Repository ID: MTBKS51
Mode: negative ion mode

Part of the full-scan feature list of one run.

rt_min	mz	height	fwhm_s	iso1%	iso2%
16.44	493.106	1.0e1	4	-	-
16.45	620.175	1.7e1	5	-	-
16.45	1035.759	1.3e1	4	-	-
16.45	565.455	1.3e1	7	-	-
16.46	219.843	5.2e1	4	-	-
16.46	671.485	1.6e1	3	-	-
16.46	494.107	3.1e1	6	-	-
16.47	221.844	4.0e1	5	-	-
16.47	134.861	2.9e1	9	-	-
16.47	713.181	2.6e1	9	-	-
16.47	507.342	2.5e1	4	-	-
16.47	1027.548	2.4e1	6	-	-
16.47	264.161	2.1e1	4	-	-
16.47	924.677	1.8e1	5	-	-
16.47	1175.766	1.7e1	4	-	-
16.48	117.927	4.3e1	4	-	-
16.48	627.428	3.6e1	10	-	-
16.48	809.375	3.3e1	4	-	-
16.48	1064.797	2.5e1	8	-	-
16.48	615.468	2.4e1	5	-	-
16.48	468.331	2.3e1	5	-	-
16.49	641.453	4.3e1	6	-	-
16.49	740.320	2.7e1	8	-	-
16.49	123.900	2.0e1	12	-	-
16.49	550.463	1.4e1	5	-	-
16.50	681.504	4.1e1	9	-	-
16.50	699.499	3.8e1	9	-	-
16.50	883.640	1.7e1	7	-	-
16.51	141.870	1.8e1	4	-	-
16.51	485.277	4.1e1	6	-	-
16.51	889.676	3.5e1	9	-	-
16.51	1119.839	2.6e1	2	-	-
16.51	1121.849	2.4e1	3	-	-
16.52	889.695	3.4e1	9	-	-
16.52	510.346	3.3e1	4	-	-
16.52	1051.798	2.1e1	5	-	-
16.53	929.665	3.7e1	5	-	-
16.53	525.352	2.8e1	3	-	-
16.53	120.994	1.9e1	3	-	-
16.53	773.392	1.6e1	6	-	-
16.55	123.903	2.5e1	8	-	-
16.55	492.106	2.3e1	13	-	-
16.56	918.678	2.9e1	9	-	-
16.56	125.928	2.1e1	8	-	-
16.56	577.436	1.5e1	4	-	-
16.56	1009.730	1.4e1	4	-	-
16.56	293.172	1.3e1	4	-	-
16.56	102.934	1.1e1	8	-	-
16.57	577.193	2.6e1	3	-	-
16.57	925.217	2.3e1	6	-	-
16.57	164.838	3.5e1	6	-	-
16.57	234.813	2.3e1	6	-	-
16.57	900.664	1.5e1	4	-	-
16.57	1007.737	1.4e1	5	-	-
16.58	1107.826	4.6e1	6	-	-
16.58	874.672	4.5e1	4	-	-
16.58	576.179	3.7e1	4	-	-
16.58	1078.784	3.0e1	7	-	-
16.59	153.869	2.0e1	5	-	-
16.59	895.691	1.4e1	6	-	-
16.60	686.503	3.0e1	5	-	-
16.60	125.896	2.1e1	10	-	-
16.60	682.519	2.1e1	9	-	-
16.60	265.155	1.3e1	3	-	-
16.61	1139.843	1.4e1	5	-	-
16.62	655.499	4.3e1	7	-	-
16.62	885.652	2.7e1	5	-	-
16.62	1150.848	2.1e1	7	-	-
16.62	979.743	2.0e1	8	-	-
16.64	846.611	4.1e1	9	-	-
16.64	164.834	3.3e1	2	-	-
16.64	485.273	3.2e1	5	-	-
16.64	479.352	3.0e1	6	-	-
16.64	925.659	2.2e1	5	-	-
16.64	687.483	2.1e1	3	-	-
16.65	917.658	5.1e1	4	-	-
16.65	1108.816	3.1e1	3	-	-
16.65	931.679	2.9e1	7	-	-
16.65	899.669	2.9e1	4	-	-
16.65	872.649	2.4e1	6	-	-
16.65	992.682	1.4e1	4	-	-
16.65	223.796	9.0e0	4	-	-
16.66	667.493	2.0e1	3	-	-
16.66	788.561	1.5e1	5	-	-
16.67	1064.796	3.8e1	6	-	-
16.67	466.341	3.1e1	10	-	-
16.67	123.905	2.1e1	2	-	-
16.67	234.818	2.0e1	5	-	-
16.67	1162.836	1.4e1	5	-	-
16.68	1077.784	3.4e1	6	-	-
16.68	918.701	2.5e1	6	-	-
16.68	801.555	2.1e1	9	-	-
16.68	1092.800	1.8e1	4	-	-
16.69	929.680	5.2e1	11	-	-
16.69	453.330	3.9e1	5	-	-
16.69	889.666	3.8e1	2	-	-
16.69	930.670	3.0e1	4	-	-
16.69	727.480	2.2e1	4	-	-
16.69	1151.855	2.0e1	2	-	-
16.69	763.582	1.3e1	3	-	-
16.70	563.436	3.6e1	5	-	-
16.70	125.925	1.2e1	5	-	-
16.70	433.320	1.0e1	4	-	-
16.71	991.731	3.4e1	6	-	-
16.71	479.328	2.9e1	4	-	-
16.71	449.325	1.5e1	3	-	-
16.72	1065.758	3.7e1	4	-	-
16.72	700.485	2.7e1	4	-	-
16.72	993.728	2.6e1	7	-	-
16.73	466.332	3.6e1	7	-	-
16.73	861.625	2.9e1	8	-	-
16.73	943.689	1.8e1	4	-	-
16.73	1077.802	4.3e1	5	-	-
16.73	144.922	4.2e1	17	-	-
16.73	1440.030	1.2e1	4	-	-
16.74	701.509	1.9e1	4	-	-
16.74	924.692	1.7e1	4	-	-
16.75	790.542	4.1e1	5	-	-
16.75	423.327	3.9e1	7	-	-
16.75	1122.838	3.0e1	5	-	-
16.75	733.611	2.1e1	5	-	-
16.75	1161.860	1.3e1	5	-	-
16.76	711.514	4.8e1	2	-	-
16.76	818.609	2.9e1	5	-	-
16.76	883.643	2.0e1	3	-	-
16.76	982.710	1.7e1	4	-	-
16.77	1050.778	3.8e1	8	-	-
16.77	406.275	3.1e1	4	-	-
16.77	1147.817	3.0e1	5	-	-
16.78	496.328	3.4e1	5	-	-
16.78	1086.787	1.3e1	3	-	-
16.78	919.665	4.3e1	18	-	-
16.78	137.891	1.3e1	6	-	-
16.79	693.510	5.0e1	8	65	-
16.80	1136.839	4.4e1	12	-	-
16.80	423.319	3.2e1	5	-	-
16.80	1108.851	3.0e1	3	-	-
16.80	925.677	2.7e1	8	-	-
16.80	709.550	2.2e1	5	-	-
16.80	1079.821	2.0e1	4	-	-
16.80	1013.763	1.8e1	6	-	-
16.80	1239.863	1.5e1	4	-	-
16.80	1240.885	1.4e1	5	-	-
16.80	537.371	1.2e1	3	-	-
16.81	992.724	3.0e1	5	-	-
16.81	714.177	1.3e1	5	-	-
16.81	1109.824	1.3e1	4	-	-
16.83	672.495	4.9e1	9	-	-
16.83	899.658	4.5e1	10	-	-
16.83	700.505	4.4e1	10	-	-
16.83	1085.788	2.7e1	7	-	-
16.83	1022.718	2.3e1	7	-	-
16.83	349.232	2.1e1	5	-	-
16.83	1140.803	1.8e1	7	-	-
16.83	264.164	1.6e1	4	-	-
16.84	847.615	3.5e1	4	-	-
16.84	639.480	3.0e1	7	-	-
16.84	943.708	2.4e1	4	-	-
16.84	1023.752	1.7e1	4	-	-
16.84	132.870	3.4e1	8	-	-
16.84	627.434	3.2e1	4	-	-
16.84	1091.805	3.1e1	10	-	-
16.84	1155.825	2.0e1	4	-	-
16.84	1008.728	1.8e1	2	-	-
16.84	802.588	1.3e1	8	-	-
16.85	714.490	4.3e1	4	-	-
16.85	1078.801	4.2e1	9	-	-
16.85	135.892	4.0e1	4	-	-
16.85	132.867	2.9e1	28	-	-
16.86	727.503	5.3e1	4	50	-
16.86	872.653	3.3e1	3	-	-
16.86	886.665	3.0e1	4	-	-
16.87	695.511	4.7e1	3	-	-
16.87	523.346	4.7e1	6	-	-
16.87	1149.824	3.3e1	3	-	-
16.87	714.501	3.1e1	5	-	-
16.87	1033.771	2.4e1	10	-	-
16.87	153.869	1.7e1	8	-	-
16.87	1172.800	1.1e1	4	-	-
16.88	199.804	4.7e1	10	-	-
16.88	693.522	4.7e1	4	-	-
16.88	805.594	3.9e1	8	-	-
16.88	613.428	3.7e1	6	-	-
16.88	939.682	2.5e1	5	-	-
16.88	118.901	2.2e1	10	-	-
16.88	1081.788	2.2e1	4	-	-
16.88	843.597	2.0e1	5	-	-
16.88	895.714	2.0e1	5	-	-
16.88	1093.759	2.0e1	5	-	-
16.89	1136.818	4.7e1	9	-	-
16.89	199.851	3.6e1	10	-	-
16.89	245.153	1.8e1	10	-	-
16.89	1075.792	1.3e1	4	-	-
16.89	541.422	5.3e1	6	35	-
16.89	930.692	4.7e1	17	-	-
16.89	568.429	4.3e1	9	-	-
16.89	1132.844	2.3e1	8	-	-
16.89	992.747	2.2e1	5	-	-
16.89	486.286	2.1e1	4	-	-
16.90	1122.844	4.0e1	6	-	-
